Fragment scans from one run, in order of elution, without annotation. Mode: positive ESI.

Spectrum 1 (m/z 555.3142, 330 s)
Peak | Mass | Int.
--- | --- | ---
1 | 125.0969 | 187
2 | 139.0763 | 117
3 | 171.1015 | 159
4 | 227.1288 | 286
5 | 233.0770 | 125
6 | 261.1092 | 195
7 | 307.1904 | 121
8 | 395.2060 | 155
9 | 553.2947 | 256
10 | 555.3139 | 1000

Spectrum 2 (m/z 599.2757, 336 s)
Peak | Mass | Int.
--- | --- | ---
1 | 123.0814 | 385
2 | 227.1284 | 718
3 | 261.1093 | 223
4 | 301.0966 | 274
5 | 411.1700 | 684
6 | 412.1716 | 248
7 | 425.1891 | 408
8 | 596.3130 | 374
9 | 597.3320 | 676
10 | 599.2740 | 1000

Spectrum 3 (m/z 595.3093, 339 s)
Peak | Mass | Int.
--- | --- | ---
1 | 117.0919 | 66
2 | 209.0789 | 149
3 | 227.1268 | 56
4 | 261.1083 | 78
5 | 407.2044 | 130
6 | 409.2180 | 140
7 | 435.2017 | 107
8 | 592.4089 | 99
9 | 593.3248 | 177
10 | 595.3094 | 1000

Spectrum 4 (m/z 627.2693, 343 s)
Peak | Mass | Int.
--- | --- | ---
1 | 209.0794 | 105
2 | 227.1280 | 209
3 | 436.2029 | 156
4 | 437.2078 | 95
5 | 439.1631 | 131
6 | 457.1807 | 107
7 | 624.0314 | 486
8 | 624.3065 | 1000
9 | 625.3155 | 480
10 | 627.2699 | 291

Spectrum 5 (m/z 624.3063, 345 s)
Peak | Mass | Int.
--- | --- | ---
1 | 477.9895 | 49
2 | 540.0053 | 125
3 | 558.0170 | 41
4 | 622.0283 | 1000

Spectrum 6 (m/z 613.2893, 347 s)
Peak | Mass | Int.
--- | --- | ---
1 | 227.1293 | 478
2 | 245.0700 | 259
3 | 263.0801 | 284
4 | 301.0964 | 241
5 | 425.1856 | 1000
6 | 426.1856 | 244
7 | 453.1814 | 407
8 | 471.1877 | 204
9 | 611.3093 | 452
10 | 613.2861 | 970

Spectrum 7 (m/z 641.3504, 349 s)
Peak | Mass | Int.
--- | --- | ---
1 | 227.1278 | 146
2 | 255.1192 | 57
3 | 337.2361 | 89
4 | 409.2180 | 95
5 | 453.2457 | 146
6 | 481.2384 | 94
7 | 638.3256 | 65
8 | 639.2689 | 60
9 | 639.3333 | 286
10 | 641.3491 | 1000

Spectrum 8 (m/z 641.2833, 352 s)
Peak | Mass | Int.
--- | --- | ---
1 | 227.0597 | 106
2 | 227.1280 | 874
3 | 245.0686 | 187
4 | 263.0807 | 228
5 | 301.0972 | 113
6 | 415.1629 | 133
7 | 453.1784 | 1000
8 | 454.1831 | 230
9 | 471.1884 | 396
10 | 641.2830 | 938

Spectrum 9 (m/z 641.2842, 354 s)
Peak | Mass | Int.
--- | --- | ---
1 | 227.1285 | 1000
2 | 263.0802 | 209
3 | 321.2018 | 350
4 | 341.1942 | 254
5 | 345.1658 | 212
6 | 453.1778 | 546
7 | 471.1898 | 375
8 | 638.3237 | 174
9 | 639.3346 | 434
10 | 641.2801 | 902

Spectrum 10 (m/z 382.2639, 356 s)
Peak | Mass | Int.
--- | --- | ---
1 | 127.0375 | 120
2 | 129.0541 | 118
3 | 149.0954 | 108
4 | 171.0631 | 1000
5 | 172.0642 | 63
6 | 173.0773 | 172
7 | 319.2260 | 67
8 | 321.2392 | 64
9 | 380.2498 | 71
10 | 382.2645 | 766

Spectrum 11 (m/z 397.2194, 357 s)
Peak | Mass | Int.
--- | --- | ---
1 | 91.0553 | 88
2 | 105.0682 | 84
3 | 125.0967 | 120
4 | 131.0036 | 110
5 | 135.0825 | 87
6 | 137.0602 | 92
7 | 149.0098 | 81
8 | 228.9718 | 92
9 | 395.2391 | 119
10 | 397.2184 | 1000

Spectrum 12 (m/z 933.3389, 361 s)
Peak | Mass | Int.
--- | --- | ---
1 | 451.0367 | 36
2 | 469.0471 | 106
3 | 619.2236 | 1000
4 | 620.2267 | 353
5 | 621.2255 | 115
6 | 637.2335 | 121
7 | 638.2377 | 40

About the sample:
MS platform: maXis
Study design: Test of swab sampling for the International Space Station project. Swabs were loaded at different dose levels and compared with transfer controls, plate blanks and pooled QC samples.
Material: swab
Dataset: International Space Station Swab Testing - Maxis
